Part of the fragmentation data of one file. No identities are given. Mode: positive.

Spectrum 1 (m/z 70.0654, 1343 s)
strong (>30%): 70.0652 43.0552
medium (5-30%): 42.0336 68.0504
weak (<5%): 40.0280 42.0618

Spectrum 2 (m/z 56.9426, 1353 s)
strong (>30%): 56.9426
medium (5-30%): 42.0340

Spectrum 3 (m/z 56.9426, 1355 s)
strong (>30%): 56.9419
medium (5-30%): 42.0338

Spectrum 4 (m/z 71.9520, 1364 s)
strong (>30%): 57.0575 71.9519 42.0339 56.0497 53.0392 55.0545
medium (5-30%): 55.9556 55.9340 43.0552 44.0142
weak (<5%): 55.1455 70.0625 44.3431 56.0774 56.0140 42.0978

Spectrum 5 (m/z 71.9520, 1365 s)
strong (>30%): 57.0573 71.9521 55.0545 56.0504 42.0344 55.9576
medium (5-30%): 44.0495 55.9350 53.0383 44.0131
weak (<5%): 57.1783 70.0627 57.5049

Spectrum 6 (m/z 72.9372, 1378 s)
strong (>30%): 72.9369 55.9345
medium (5-30%): 57.0574 44.9964 42.0337
weak (<5%): 45.0331 43.9827 56.0503 44.0480 56.0210 43.0167

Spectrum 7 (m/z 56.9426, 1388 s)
strong (>30%): 56.9426
weak (<5%): 42.0336

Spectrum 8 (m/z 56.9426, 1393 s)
strong (>30%): 56.9416
medium (5-30%): 42.0343

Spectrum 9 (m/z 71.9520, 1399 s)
strong (>30%): 71.9519 57.0581 55.0547 42.0346
medium (5-30%): 56.0498 44.0497 55.9341
weak (<5%): 43.9523 55.9559 57.2836 42.2200 56.2149 57.0934 57.1881 45.0341

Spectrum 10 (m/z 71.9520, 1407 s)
strong (>30%): 57.0577 71.9519 55.0549 42.0339 56.0499
medium (5-30%): 44.0502 55.9573 55.9345 53.0390 43.0562 56.9635
weak (<5%): 40.9707 57.0855 70.0625

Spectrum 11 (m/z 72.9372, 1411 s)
strong (>30%): 72.9368 55.9347
medium (5-30%): 58.0614 44.9915
weak (<5%): 55.0559 43.0323 56.0492 41.0147 45.0327

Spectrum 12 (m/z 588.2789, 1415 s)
strong (>30%): 588.2778 324.1304
medium (5-30%): 325.1306 296.1336 423.2011 465.7979 521.7145 490.2134
weak (<5%): 508.5395 360.1973 406.1758 333.1556 315.1561 72.0815 101.0708 543.0584 376.1753 560.7973 316.1732 496.7777 286.1281 280.1325 567.0320 452.1144 223.1071 235.1176 513.0489 328.1886 565.7402 542.9868 424.2014 342.1514 343.1907 367.1757 571.2994 297.1353

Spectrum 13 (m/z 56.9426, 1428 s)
strong (>30%): 56.9423
weak (<5%): 42.0341

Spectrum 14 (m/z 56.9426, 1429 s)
strong (>30%): 56.9416
medium (5-30%): 42.0349
weak (<5%): 40.0279

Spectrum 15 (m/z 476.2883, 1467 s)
strong (>30%): 115.0559 159.0827 203.1084
medium (5-30%): 301.1401 247.1350 73.0655
weak (<5%): 114.0596 158.0873 116.0630 160.0847 133.0861 45.0336 89.0585 159.0522 117.0908 120.0801 202.1087 204.1119 161.1164 457.7104 416.1215 177.1118 291.1598 214.0927 43.0532 87.0433 248.1601 175.0943 427.0457 247.1147 205.1256 70.0286 45.0142

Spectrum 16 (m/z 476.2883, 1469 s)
strong (>30%): 159.0821 115.0562 301.1398 203.1073
medium (5-30%): 45.0343 114.0585 89.0594 269.0948 111.0721 213.0965 89.0399 103.0370 204.1324 202.9946 81.0321
weak (<5%): 70.0276 255.0616 127.0314 424.1141 449.1497 158.0841 120.0817 166.0546 117.0894 45.0141 294.1679 247.1351 116.0590 128.0911 295.1180 320.1270 137.0570 140.0724 73.0636 415.1337 293.1785

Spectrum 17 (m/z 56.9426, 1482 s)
strong (>30%): 56.9409
medium (5-30%): 42.0341 41.0267

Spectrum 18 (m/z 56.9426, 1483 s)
strong (>30%): 56.9410
medium (5-30%): 42.0337

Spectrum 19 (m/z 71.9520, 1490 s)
strong (>30%): 71.9525 57.0578 55.0539 56.0490
medium (5-30%): 42.0340 44.0498 55.9567 55.9343 58.0638
weak (<5%): 69.2923 56.0724 57.3077 58.0785

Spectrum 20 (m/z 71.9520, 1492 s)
strong (>30%): 57.0581 71.9515 42.0341
medium (5-30%): 56.0485 41.0387 44.0490 55.0534 44.0126
weak (<5%): 43.0169

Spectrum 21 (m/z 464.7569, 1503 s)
strong (>30%): 120.0806 267.1483
medium (5-30%): 295.1464 70.0662 226.1557 121.0837 175.1181 317.6863 268.1548 318.1909 390.2484 244.1511 391.7216 245.1265
weak (<5%): 323.1391 262.1491 464.7602 86.0966 296.1442 391.2155 158.0947 218.1371 367.7785 391.2465 189.1245 342.1800 342.6917 72.0792 289.1379 397.1832 160.0914 366.7988 400.6809 147.1115 396.2652 420.2312

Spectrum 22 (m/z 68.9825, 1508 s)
strong (>30%): 42.0350 41.0400 41.0020 54.0335

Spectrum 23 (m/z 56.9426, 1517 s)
strong (>30%): 56.9422
medium (5-30%): 42.0351

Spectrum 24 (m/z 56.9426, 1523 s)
strong (>30%): 56.9425
medium (5-30%): 55.0430
weak (<5%): 42.0343 43.0191

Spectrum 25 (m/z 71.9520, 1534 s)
strong (>30%): 57.0578 71.9521 42.0344 56.0498 55.0544 55.9571
medium (5-30%): 44.0499 53.0389 43.9532 44.9797 44.0082
weak (<5%): 67.3956 55.9337 56.0735 40.1337 41.7379

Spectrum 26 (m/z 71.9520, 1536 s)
strong (>30%): 57.0572 71.9524 56.0499 55.0544 42.0344
medium (5-30%): 44.0499 53.0384 70.0657 55.9559 42.0226 55.9345
weak (<5%): 44.9915 56.0742 40.1292

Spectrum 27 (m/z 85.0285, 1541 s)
strong (>30%): 40.9703 55.9346 56.9424
medium (5-30%): 56.9651 44.9973
weak (<5%): 43.0189 85.0280 57.0335 41.0385 71.9287 55.0530 68.0561 57.0519

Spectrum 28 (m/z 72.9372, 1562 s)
strong (>30%): 72.9366 55.9345
medium (5-30%): 57.0580 55.0544
weak (<5%): 42.0337 43.9833 44.9924 45.0334 43.0197 56.0486 58.0599

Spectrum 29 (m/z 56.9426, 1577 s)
strong (>30%): 56.9420
medium (5-30%): 41.0260 42.0345

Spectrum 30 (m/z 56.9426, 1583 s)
strong (>30%): 56.9414 42.0339
medium (5-30%): 54.0337

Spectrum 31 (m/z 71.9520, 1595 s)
strong (>30%): 71.9514 57.0573 56.0493 55.0536 44.0491
medium (5-30%): 42.0344 55.9340 43.0536 56.4916
weak (<5%): 55.9564 56.0115 57.3625 56.2187

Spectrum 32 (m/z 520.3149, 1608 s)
strong (>30%): 159.0820 115.0560 203.1082
medium (5-30%): 247.1352 73.0653 520.3162 114.0593 116.0593
weak (<5%): 133.0849 117.0905 158.0858 45.0336 204.1112 160.0852 202.1106 89.0594 131.0696 265.1660 71.0482 291.1615 157.0468 420.1952 161.1207 226.1183 364.1765 175.0961 45.0141 422.1380 249.1456 483.6593 177.1081 499.5882 129.0638 467.2635 73.0263

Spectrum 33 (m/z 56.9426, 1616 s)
strong (>30%): 56.9424
weak (<5%): 42.0351 41.0265 41.0377

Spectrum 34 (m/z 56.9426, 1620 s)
strong (>30%): 56.9420
medium (5-30%): 42.0330 41.0385 42.0106 40.0219

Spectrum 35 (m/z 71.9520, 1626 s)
strong (>30%): 71.9519 57.0574 55.0543 56.0496
medium (5-30%): 42.0340 44.0497 55.9338
weak (<5%): 53.0394 41.0379 43.0419 40.0158 57.5872 57.1818 40.0783 42.3147

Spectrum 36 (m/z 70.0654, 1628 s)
strong (>30%): 70.0647
medium (5-30%): 68.0495 43.0552
weak (<5%): 54.0324 53.0376 43.2104

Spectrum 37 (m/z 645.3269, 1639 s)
strong (>30%): 645.3339
medium (5-30%): 156.0673 467.6595
weak (<5%): 606.3873 446.2443 449.1841 249.1196 136.0754 129.1010 303.1899 523.8565 179.0422 445.2506 640.5392 534.2690 639.3082 158.0906 120.0795 454.2670 243.1314 463.7359 443.2177 462.1951 595.0349 423.0402 393.1630 260.1198 305.1309 540.3240 627.3032 499.2563 385.2200 513.2913 639.6921 525.2263 271.1407

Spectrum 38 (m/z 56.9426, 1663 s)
strong (>30%): 56.9422
medium (5-30%): 42.0343

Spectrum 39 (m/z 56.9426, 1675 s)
strong (>30%): 56.9420 42.0343
medium (5-30%): 42.0096 55.0419

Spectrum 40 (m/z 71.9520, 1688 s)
strong (>30%): 57.0576 71.9517 42.0341 55.0543
medium (5-30%): 44.0502 55.9344 56.0490 55.9556
weak (<5%): 56.1866 41.0391 53.0391 50.4593 57.0859

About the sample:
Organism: Homo sapiens
Instrument: 6545 Q-TOF LC/MS
Sample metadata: dose: 25 uL injection
Project: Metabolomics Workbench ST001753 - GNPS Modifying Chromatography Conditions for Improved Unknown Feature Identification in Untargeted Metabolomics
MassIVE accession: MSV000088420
